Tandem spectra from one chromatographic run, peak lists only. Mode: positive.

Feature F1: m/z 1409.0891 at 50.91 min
{685.696, 2}|{702.513, 1}|{703.575, 69}|{704.238, 3}|{706.514, 80}|{707.379, 2}|
{717.568, 2}|{720.533, 9}|{809.669, 1}|{830.565, 1}|{886.670, 2}|{888.439, 2}|
{889.570, 100}|{890.457, 3}

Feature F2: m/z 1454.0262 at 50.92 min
{706.651, 34}|{707.611, 54}|{708.620, 32}|{709.538, 28}|{720.593, 30}|{734.494, 10}|
{745.427, 41}|{746.578, 47}|{747.539, 53}|{748.620, 100}|{759.865, 10}|{761.690, 11}|
{762.825, 12}|{890.555, 13}|{942.319, 14}|{1071.298, 9}|{1201.954, 26}|{1394.991, 10}

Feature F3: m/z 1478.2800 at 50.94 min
{706.648, 58}|{707.558, 71}|{708.546, 39}|{720.662, 9}|{721.589, 13}|{722.540, 7}|
{744.714, 8}|{756.544, 4}|{770.597, 48}|{771.580, 100}|{772.610, 98}|{784.731, 7}|
{785.732, 10}|{786.666, 13}|{890.730, 6}|{954.858, 6}|{1125.489, 8}|{1419.063, 16}

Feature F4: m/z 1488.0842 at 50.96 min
{706.532, 80}|{707.648, 5}|{708.591, 2}|{720.529, 14}|{732.642, 3}|{756.600, 3}|
{780.619, 2}|{781.746, 8}|{782.555, 100}|{783.257, 3}|{796.529, 16}|{830.549, 2}|
{867.734, 1}|{889.593, 5}|{965.624, 6}|{1428.958, 6}

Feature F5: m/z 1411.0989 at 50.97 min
{693.601, 13}|{703.550, 25}|{704.638, 71}|{706.445, 100}|{707.707, 27}|{708.429, 16}|
{717.746, 3}|{721.611, 18}|{887.557, 11}|{889.735, 12}|{890.688, 45}|{891.566, 24}

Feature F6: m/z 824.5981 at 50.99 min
{184.021, 100}|{184.973, 27}|{186.001, 9}|{478.410, 3}|{496.410, 12}|{585.467, 1}|
{586.421, 1}|{639.559, 4}|{641.607, 1}|{652.646, 1}|{683.663, 3}|{707.414, 3}|
{765.628, 2}|{806.574, 10}

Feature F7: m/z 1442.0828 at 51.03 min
{98.983, 1}|{124.999, 3}|{184.072, 100}|{185.075, 21}|{186.076, 12}|{187.080, 1}|
{198.087, 1}

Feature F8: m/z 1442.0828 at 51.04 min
{706.594, 29}|{707.573, 69}|{708.538, 89}|{709.537, 60}|{710.600, 18}|{721.540, 7}|
{722.532, 12}|{723.611, 7}|{732.574, 26}|{733.592, 81}|{734.605, 100}|{735.567, 78}|
{736.527, 34}|{747.580, 13}|{748.592, 13}|{749.583, 11}|{891.696, 7}|{1383.105, 15}

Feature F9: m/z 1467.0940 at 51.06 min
{732.603, 41}|{733.589, 96}|{734.573, 100}|{735.574, 40}|{736.506, 2}|{746.558, 6}|
{747.587, 13}|{748.573, 13}|{749.646, 7}|{818.810, 2}|{820.775, 1}|{915.689, 1}|
{916.659, 4}|{917.648, 7}|{918.632, 5}|{1408.133, 6}

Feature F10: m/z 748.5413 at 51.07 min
{184.010, 100}|{184.788, 4}|{362.232, 5}|{363.242, 4}|{364.239, 3}|{386.320, 2}|
{387.285, 1}|{492.329, 2}|{496.418, 3}|{564.604, 2}|{565.542, 8}|{607.607, 3}|
{688.596, 4}|{689.503, 25}|{730.559, 41}|{731.543, 1}

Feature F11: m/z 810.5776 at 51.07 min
{124.999, 5}|{184.072, 100}|{185.076, 25}|{186.076, 19}|{187.080, 3}

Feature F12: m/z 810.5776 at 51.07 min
{184.015, 100}|{184.989, 33}|{185.996, 21}|{187.014, 4}|{669.570, 6}|{751.341, 1}|
{792.604, 3}

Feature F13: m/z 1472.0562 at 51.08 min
{706.607, 48}|{720.644, 8}|{732.576, 36}|{733.574, 4}|{734.866, 4}|{739.281, 5}|
{740.569, 41}|{746.625, 7}|{754.771, 6}|{764.615, 5}|{765.621, 3}|{766.598, 100}|
{780.564, 8}|{806.644, 3}|{889.743, 7}|{1105.053, 6}|{1106.076, 5}|{1412.974, 11}

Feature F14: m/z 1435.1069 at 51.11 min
{685.608, 1}|{703.561, 69}|{704.411, 1}|{706.549, 25}|{717.577, 5}|{720.526, 3}|
{728.511, 2}|{729.654, 23}|{732.541, 87}|{743.714, 3}|{746.651, 9}|{835.767, 2}|
{856.603, 2}|{886.762, 2}|{889.607, 32}|{915.604, 100}|{916.475, 1}|{1376.048, 2}

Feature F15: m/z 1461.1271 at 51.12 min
{711.630, 2}|{728.636, 6}|{729.621, 58}|{730.665, 2}|{732.560, 81}|{733.517, 1}|
{743.523, 3}|{746.606, 9}|{754.479, 4}|{755.570, 3}|{835.748, 1}|{856.625, 1}|
{912.758, 2}|{915.606, 100}|{916.555, 3}|{1401.948, 2}

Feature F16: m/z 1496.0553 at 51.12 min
{690.536, 31}|{691.514, 41}|{732.589, 65}|{733.661, 83}|{746.553, 9}|{764.474, 100}|
{765.600, 70}|{778.626, 9}|{779.672, 19}|{790.507, 18}|{791.646, 10}|{806.647, 22}|
{807.572, 38}|{821.558, 11}|{951.730, 8}|{1438.014, 30}|{1479.048, 11}|{1480.181, 9}

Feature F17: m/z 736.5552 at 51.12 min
{97.047, 1}|{125.000, 2}|{184.072, 100}|{185.075, 41}|{186.076, 47}|{187.079, 9}|
{194.020, 1}|{200.787, 1}|{209.015, 1}|{211.882, 1}|{306.800, 1}|{310.231, 1}|
{317.705, 1}|{462.847, 2}|{531.599, 2}|{637.400, 1}

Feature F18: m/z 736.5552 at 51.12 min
{184.019, 100}|{185.010, 48}|{186.031, 41}|{187.028, 13}|{188.105, 2}|{478.402, 1}|
{479.263, 1}|{480.526, 1}|{677.547, 2}|{706.571, 1}|{707.461, 1}

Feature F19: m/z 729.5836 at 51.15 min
{184.016, 100}|{185.038, 12}|{476.395, 1}|{671.558, 3}|{712.615, 13}

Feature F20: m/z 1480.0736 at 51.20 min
{688.612, 1}|{730.583, 3}|{732.537, 44}|{733.594, 4}|{734.619, 2}|{746.562, 11}|
{747.544, 10}|{748.525, 100}|{749.539, 2}|{762.600, 7}|{835.729, 1}|{856.519, 2}|
{857.491, 2}|{915.603, 2}|{916.563, 2}|{930.650, 3}|{931.656, 4}|{1420.930, 13}

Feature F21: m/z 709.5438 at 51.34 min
{184.028, 100}|{185.026, 46}|{186.083, 34}|{186.977, 7}|{523.708, 1}|{597.396, 1}|
{649.449, 1}|{650.536, 5}|{660.774, 1}|{669.537, 1}|{690.384, 1}

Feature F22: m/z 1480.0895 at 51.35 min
{732.516, 44}|{733.551, 43}|{734.630, 24}|{746.635, 8}|{747.660, 9}|{748.555, 64}|
{749.528, 100}|{750.553, 72}|{762.525, 7}|{763.531, 12}|{764.576, 9}|{806.608, 7}|
{858.573, 2}|{932.665, 4}|{933.576, 5}|{1422.406, 4}|{1423.079, 28}|{1464.286, 3}

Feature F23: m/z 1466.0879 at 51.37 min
{732.575, 60}|{733.549, 100}|{734.528, 60}|{746.563, 9}|{747.558, 14}|{748.573, 9}|
{818.654, 1}|{915.578, 3}|{916.611, 6}|{917.550, 5}|{1407.040, 6}

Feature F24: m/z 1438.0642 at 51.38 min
{706.529, 86}|{707.317, 3}|{720.538, 14}|{732.530, 100}|{733.598, 3}|{746.574, 14}|
{791.708, 2}|{817.626, 1}|{889.506, 6}|{915.604, 6}|{1379.062, 5}

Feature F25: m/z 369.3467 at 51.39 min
{135.132, 37}|{175.150, 41}|{179.171, 34}|{189.108, 25}|{203.166, 28}|{219.270, 35}|
{229.249, 39}|{233.240, 83}|{243.171, 100}|{245.232, 29}|{247.308, 40}|{257.241, 89}|
{259.051, 53}|{273.272, 58}|{287.249, 37}|{313.276, 28}|{327.181, 32}|{351.293, 42}

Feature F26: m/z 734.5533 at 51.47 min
{183.959, 100}|{184.980, 31}|{186.007, 12}

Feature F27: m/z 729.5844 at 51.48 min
{166.094, 1}|{184.016, 100}|{478.365, 1}|{601.859, 2}|{670.376, 20}|{671.542, 3}|
{711.646, 25}

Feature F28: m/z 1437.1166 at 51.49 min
{687.798, 2}|{703.704, 8}|{704.706, 8}|{705.704, 49}|{706.862, 4}|{719.617, 6}|
{730.707, 2}|{732.609, 100}|{733.568, 23}|{734.644, 10}|{746.468, 4}|{888.715, 3}|
{891.723, 2}|{914.463, 2}|{915.641, 90}|{916.706, 19}|{917.635, 12}|{1378.093, 5}

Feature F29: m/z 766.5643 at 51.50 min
{183.968, 100}|{184.973, 15}|{185.991, 4}|{481.450, 1}|{482.402, 1}|{524.332, 2}|
{525.399, 4}|{583.547, 3}|{624.679, 3}|{625.595, 19}|{707.530, 2}|{748.527, 3}

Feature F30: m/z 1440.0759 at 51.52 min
{705.857, 4}|{706.571, 55}|{707.559, 84}|{708.540, 48}|{720.527, 4}|{721.625, 12}|
{722.664, 8}|{732.568, 47}|{733.563, 100}|{734.555, 64}|{735.688, 5}|{746.567, 6}|
{747.562, 12}|{748.555, 7}|{890.709, 6}|{916.653, 10}|{917.614, 11}|{1381.107, 10}

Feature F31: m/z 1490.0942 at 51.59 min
{732.545, 96}|{733.510, 8}|{734.634, 4}|{746.627, 13}|{747.678, 1}|{748.598, 1}|
{755.566, 1}|{756.622, 5}|{757.572, 9}|{758.584, 100}|{759.387, 2}|{772.598, 14}|
{783.472, 1}|{843.718, 2}|{915.665, 6}|{941.648, 4}|{1430.983, 5}

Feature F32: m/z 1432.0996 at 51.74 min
{568.522, 12}|{700.373, 29}|{701.645, 58}|{727.571, 70}|{728.582, 100}|{729.571, 21}|
{731.790, 29}|{732.512, 97}|{733.734, 43}|{833.591, 13}|{856.685, 16}|{906.612, 18}|
{910.566, 10}|{912.692, 22}|{915.644, 81}|{1250.200, 19}|{1372.820, 11}|{1374.165, 62}

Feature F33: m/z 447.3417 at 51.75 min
{85.077, 18}|{141.049, 66}|{149.064, 6}|{167.063, 2}|{287.344, 2}|{289.051, 100}|
{307.200, 33}|{391.306, 1}|{429.396, 3}|{431.131, 5}

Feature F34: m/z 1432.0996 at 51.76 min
{460.789, 13}|{517.764, 11}|{624.506, 17}|{668.561, 30}|{700.477, 100}|{703.703, 10}|
{727.767, 35}|{732.690, 43}|{740.842, 11}|{766.538, 11}|{806.704, 30}|{807.654, 17}|
{932.617, 14}|{1248.920, 13}|{1251.975, 12}|{1372.975, 46}|{1397.989, 25}|{1413.982, 23}

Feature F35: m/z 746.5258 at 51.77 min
{184.047, 100}|{198.065, 100}|{362.215, 52}|{364.345, 5}|{385.309, 31}|{386.180, 3}|
{476.343, 2}|{478.366, 4}|{479.302, 4}|{490.305, 3}|{518.472, 2}|{563.653, 6}|
{683.606, 3}|{685.373, 3}|{686.520, 8}|{687.440, 24}|{697.192, 3}|{728.392, 22}

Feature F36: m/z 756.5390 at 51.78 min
{103.924, 3}|{146.981, 14}|{170.814, 4}|{184.072, 100}|{243.903, 3}|{339.172, 5}|
{350.849, 3}|{440.372, 4}|{481.489, 4}|{573.468, 21}|{697.463, 11}|{756.540, 11}

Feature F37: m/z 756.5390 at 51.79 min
{184.047, 36}|{551.514, 2}|{571.590, 1}|{572.603, 3}|{573.544, 15}|{615.545, 2}|
{696.481, 12}|{697.477, 100}|{698.188, 4}|{700.247, 3}

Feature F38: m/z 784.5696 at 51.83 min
{184.022, 100}|{185.018, 24}|{186.017, 8}

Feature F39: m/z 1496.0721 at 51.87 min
{705.750, 2}|{732.494, 83}|{733.595, 4}|{746.637, 15}|{747.568, 3}|{748.581, 9}|
{761.579, 2}|{762.610, 4}|{763.565, 6}|{764.508, 100}|{778.553, 11}|{790.563, 4}|
{817.718, 3}|{915.550, 5}|{1365.922, 2}|{1436.422, 2}|{1437.064, 11}|{1478.093, 5}

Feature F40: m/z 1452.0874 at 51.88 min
{719.706, 3}|{720.568, 97}|{721.288, 3}|{732.535, 100}|{733.419, 4}|{734.565, 15}|
{746.592, 16}|{805.671, 1}|{817.613, 1}|{903.690, 4}|{915.656, 6}|{1393.089, 6}

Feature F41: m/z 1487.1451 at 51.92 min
{571.440, 3}|{572.571, 1}|{695.479, 4}|{696.521, 1}|{705.557, 57}|{706.501, 1}|
{719.561, 3}|{754.527, 13}|{755.535, 13}|{782.536, 100}|{783.498, 4}|{796.580, 9}|
{885.684, 1}|{888.671, 2}|{906.552, 1}|{965.613, 89}|{966.608, 3}|{1427.965, 3}

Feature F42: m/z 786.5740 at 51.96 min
{98.983, 1}|{104.106, 2}|{124.999, 5}|{127.003, 1}|{184.072, 100}|{185.076, 36}|
{186.076, 40}|{187.080, 8}|{188.081, 1}

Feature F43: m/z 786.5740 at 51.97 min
{184.042, 100}|{185.011, 56}|{186.018, 52}|{186.993, 13}|{188.013, 2}|{498.448, 2}|
{499.501, 2}|{527.443, 1}|{528.524, 2}|{530.406, 2}|{727.382, 4}|{768.601, 2}

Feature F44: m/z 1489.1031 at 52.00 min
{705.623, 20}|{706.571, 66}|{707.549, 76}|{720.616, 9}|{721.659, 11}|{732.743, 4}|
{733.642, 8}|{756.697, 4}|{771.690, 4}|{782.581, 68}|{783.576, 100}|{784.622, 18}|
{796.598, 5}|{797.654, 16}|{965.671, 13}|{966.612, 52}|{967.624, 34}|{1430.036, 11}

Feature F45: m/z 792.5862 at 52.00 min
{183.979, 100}|{184.825, 3}|{506.398, 3}|{605.562, 3}|{606.557, 2}|{607.611, 16}|
{609.536, 1}|{623.488, 79}|{624.408, 1}|{650.536, 2}|{651.504, 12}|{732.511, 1}|
{774.643, 2}

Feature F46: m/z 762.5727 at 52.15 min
{104.106, 2}|{124.999, 3}|{184.072, 100}|{185.075, 36}|{186.076, 37}|{187.080, 9}|
{188.081, 2}

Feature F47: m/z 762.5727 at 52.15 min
{183.987, 100}|{184.983, 42}|{185.986, 43}|{187.025, 12}|{188.119, 3}|{499.502, 1}|
{702.618, 2}|{703.614, 2}|{744.627, 4}

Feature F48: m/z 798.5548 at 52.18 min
{183.991, 84}|{478.287, 6}|{496.337, 4}|{542.356, 2}|{560.343, 1}|{613.690, 6}|
{614.545, 3}|{615.561, 12}|{657.600, 2}|{698.578, 1}|{738.490, 11}|{739.501, 31}|
{740.128, 2}|{780.540, 100}|{781.586, 4}

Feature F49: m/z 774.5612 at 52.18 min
{184.010, 100}|{198.070, 2}|{385.302, 3}|{386.244, 5}|{387.333, 5}|{388.296, 14}|
{389.275, 21}|{390.236, 19}|{496.434, 3}|{518.490, 2}|{574.718, 2}|{590.930, 2}|
{591.659, 13}|{633.534, 2}|{714.772, 3}|{715.620, 33}|{756.575, 73}|{757.594, 2}

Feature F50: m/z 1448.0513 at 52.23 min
{665.760, 8}|{674.599, 11}|{690.539, 100}|{691.536, 11}|{704.591, 12}|{716.519, 9}|
{732.596, 7}|{758.575, 79}|{759.936, 8}|{772.634, 15}|{773.450, 11}|{774.609, 18}|
{782.619, 15}|{849.565, 15}|{942.771, 17}|{966.105, 9}|{1277.145, 6}|{1389.067, 15}

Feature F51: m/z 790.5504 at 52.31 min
{184.059, 27}|{184.968, 2}|{496.443, 9}|{552.407, 5}|{605.622, 100}|{607.443, 5}|
{649.794, 6}|{660.831, 4}|{661.876, 7}|{731.483, 3}|{772.528, 21}|{773.551, 7}

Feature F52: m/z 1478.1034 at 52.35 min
{718.630, 1}|{720.532, 91}|{721.406, 2}|{734.592, 12}|{758.587, 100}|{759.570, 3}|
{760.670, 2}|{772.689, 15}|{805.743, 1}|{882.619, 1}|{903.691, 4}|{941.612, 4}|
{942.801, 1}|{943.755, 1}|{944.766, 1}|{1419.102, 5}

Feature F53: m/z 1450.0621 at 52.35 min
{509.520, 12}|{692.511, 70}|{712.370, 10}|{717.665, 16}|{718.584, 36}|{731.790, 9}|
{732.543, 44}|{733.692, 25}|{758.587, 100}|{759.604, 12}|{774.765, 24}|{915.966, 78}|
{916.609, 50}|{917.227, 12}|{943.725, 13}|{1390.910, 29}|{1392.978, 13}|{1432.162, 18}

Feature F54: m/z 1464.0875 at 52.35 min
{706.486, 87}|{707.522, 71}|{720.587, 12}|{721.622, 11}|{732.544, 39}|{733.556, 38}|
{746.609, 7}|{747.690, 5}|{758.589, 87}|{759.551, 100}|{760.494, 5}|{772.598, 11}|
{773.524, 17}|{889.559, 6}|{890.602, 6}|{942.641, 15}|{943.584, 8}|{1406.089, 11}

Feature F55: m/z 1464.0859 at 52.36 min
{705.460, 6}|{706.571, 81}|{707.487, 1}|{719.922, 3}|{720.577, 12}|{732.555, 38}|
{746.659, 4}|{758.569, 100}|{759.707, 10}|{772.701, 12}|{773.642, 1}|{843.615, 1}|
{889.659, 4}|{915.562, 2}|{941.702, 9}|{942.662, 7}|{943.615, 1}|{1404.963, 8}

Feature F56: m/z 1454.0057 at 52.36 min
{623.557, 19}|{696.507, 31}|{720.611, 32}|{721.497, 48}|{722.652, 52}|{732.622, 44}|
{733.761, 45}|{734.674, 30}|{736.591, 15}|{746.529, 9}|{747.651, 9}|{758.589, 56}|
{764.585, 10}|{772.606, 10}|{1395.285, 14}|{1407.971, 100}|{1435.946, 28}|{1437.047, 25}

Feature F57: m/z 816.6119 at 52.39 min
{184.060, 18}|{185.080, 1}|{242.091, 1}|{629.604, 9}|{630.577, 10}|{631.596, 100}|
{632.444, 3}|{633.567, 1}|{675.535, 77}|{676.332, 4}|{756.592, 12}|{757.762, 4}|
{758.590, 83}|{759.659, 2}|{798.591, 10}

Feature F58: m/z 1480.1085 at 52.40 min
{720.521, 45}|{721.547, 82}|{722.526, 45}|{734.497, 7}|{735.548, 13}|{736.627, 7}|
{758.606, 57}|{759.549, 100}|{760.534, 60}|{772.687, 8}|{773.668, 16}|{774.607, 7}|
{903.705, 3}|{904.675, 5}|{941.540, 3}|{942.549, 7}|{943.639, 4}|{1421.130, 10}

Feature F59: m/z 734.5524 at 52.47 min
{184.024, 100}|{185.025, 27}|{186.008, 10}|{350.249, 26}|{351.171, 1}|{385.301, 10}|
{498.483, 1}|{716.551, 4}

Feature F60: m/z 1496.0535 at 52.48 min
{690.634, 9}|{732.602, 8}|{740.532, 99}|{741.176, 3}|{754.632, 8}|{758.569, 100}|
{759.492, 6}|{766.703, 26}|{772.622, 17}|{778.599, 4}|{780.762, 5}|{791.553, 3}|
{808.671, 6}|{843.820, 2}|{864.718, 2}|{923.497, 5}|{941.812, 5}|{1439.115, 4}

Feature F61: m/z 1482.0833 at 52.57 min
{720.564, 21}|{721.691, 51}|{722.605, 63}|{723.641, 45}|{724.672, 13}|{735.620, 8}|
{736.599, 5}|{737.584, 10}|{758.589, 21}|{759.676, 47}|{760.652, 100}|{761.651, 39}|
{762.609, 15}|{775.739, 9}|{776.770, 5}|{904.787, 5}|{944.771, 6}|{1423.189, 9}

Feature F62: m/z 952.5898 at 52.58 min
{415.850, 16}|{482.458, 12}|{633.667, 22}|{650.537, 21}|{715.607, 13}|{737.543, 15}|
{751.408, 13}|{758.561, 100}|{760.808, 16}|{767.479, 14}|{780.564, 23}|{796.618, 18}|
{822.611, 14}|{828.732, 13}|{839.558, 12}|{874.659, 35}|{893.980, 23}|{934.579, 49}

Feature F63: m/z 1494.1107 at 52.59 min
{720.651, 19}|{732.531, 22}|{733.548, 54}|{734.572, 90}|{735.610, 72}|{736.569, 38}|
{748.642, 8}|{749.551, 11}|{758.557, 40}|{759.612, 72}|{760.591, 100}|{761.583, 70}|
{762.637, 20}|{773.807, 13}|{774.648, 70}|{775.586, 10}|{788.617, 8}|{1435.029, 21}

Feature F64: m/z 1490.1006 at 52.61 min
{732.565, 92}|{733.534, 90}|{734.369, 2}|{746.569, 12}|{747.496, 12}|{758.571, 94}|
{759.564, 100}|{772.703, 16}|{773.625, 12}|{818.636, 1}|{844.676, 1}|{915.539, 5}|
{916.640, 6}|{941.584, 5}|{942.584, 8}|{1432.131, 8}

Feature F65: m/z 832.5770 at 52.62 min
{184.051, 100}|{355.032, 1}|{522.431, 2}|{550.351, 2}|{647.544, 2}|{648.476, 2}|
{649.526, 7}|{772.576, 12}|{773.511, 44}|{774.537, 2}|{814.594, 4}

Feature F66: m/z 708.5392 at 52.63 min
{124.999, 3}|{184.072, 100}|{185.075, 24}|{186.076, 11}|{262.250, 3}

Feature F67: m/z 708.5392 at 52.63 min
{184.016, 100}|{184.993, 25}|{186.011, 13}|{262.188, 3}|{528.513, 7}|{546.580, 2}|
{662.535, 1}|{664.475, 1}|{690.533, 4}

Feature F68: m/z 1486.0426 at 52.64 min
{650.573, 18}|{678.690, 42}|{720.649, 42}|{721.405, 67}|{722.711, 22}|{728.721, 47}|
{734.697, 30}|{758.672, 31}|{759.611, 19}|{766.678, 97}|{783.883, 18}|{808.567, 100}|
{890.688, 19}|{949.870, 28}|{966.707, 24}|{1243.690, 18}|{1381.334, 43}|{1427.010, 63}

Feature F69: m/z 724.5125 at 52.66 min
{184.031, 13}|{184.979, 5}|{186.023, 5}|{187.075, 2}|{266.252, 2}|{267.336, 2}|
{268.172, 2}|{359.244, 20}|{360.221, 33}|{361.219, 24}|{363.324, 2}|{364.255, 78}|
{365.228, 100}|{366.236, 59}|{367.025, 3}|{583.467, 9}|{600.532, 2}|{706.496, 44}

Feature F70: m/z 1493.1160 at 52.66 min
{732.532, 39}|{733.560, 85}|{734.644, 77}|{735.508, 41}|{746.585, 6}|{747.633, 13}|
{748.559, 12}|{749.679, 8}|{758.666, 40}|{759.582, 100}|{760.558, 96}|{761.578, 34}|
{772.643, 10}|{773.653, 16}|{774.563, 15}|{917.571, 8}|{943.640, 6}|{1434.014, 15}

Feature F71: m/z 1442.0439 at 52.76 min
{720.529, 67}|{721.557, 100}|{722.532, 60}|{723.452, 4}|{734.637, 8}|{735.571, 6}|
{736.595, 9}|{806.676, 3}|{845.277, 3}|{903.628, 3}|{904.743, 5}|{905.639, 6}|
{1383.012, 4}

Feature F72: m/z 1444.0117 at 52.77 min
{615.553, 12}|{636.288, 17}|{684.645, 12}|{686.442, 26}|{690.444, 13}|{721.570, 60}|
{722.581, 100}|{723.639, 54}|{724.587, 25}|{725.883, 32}|{738.552, 16}|{754.653, 22}|
{808.738, 22}|{846.402, 19}|{1085.664, 17}|{1210.992, 24}|{1382.093, 14}|{1385.136, 30}

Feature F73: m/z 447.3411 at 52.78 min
{83.097, 2}|{85.044, 19}|{99.071, 17}|{141.086, 72}|{149.004, 6}|{167.003, 1}|
{289.050, 100}|{307.181, 34}|{429.349, 2}|{431.118, 8}

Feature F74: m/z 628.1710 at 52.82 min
{207.133, 2}|{209.059, 1}|{237.040, 100}|{238.033, 41}|{239.029, 58}|{239.804, 2}|
{311.081, 13}|{312.143, 8}|{313.078, 15}|{341.288, 5}|{342.258, 2}|{356.027, 2}|
{357.105, 1}|{578.512, 2}|{579.255, 5}|{596.220, 2}|{610.584, 5}|{611.251, 9}

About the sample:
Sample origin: Mus musculus
Preparation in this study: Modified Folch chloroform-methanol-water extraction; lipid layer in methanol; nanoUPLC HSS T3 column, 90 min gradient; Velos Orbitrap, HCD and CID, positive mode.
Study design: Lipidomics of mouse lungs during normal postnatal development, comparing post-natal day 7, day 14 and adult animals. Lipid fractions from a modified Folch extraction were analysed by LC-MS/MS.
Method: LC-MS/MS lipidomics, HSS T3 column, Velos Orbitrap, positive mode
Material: lung
Strain: C57BL/6J
Dataset: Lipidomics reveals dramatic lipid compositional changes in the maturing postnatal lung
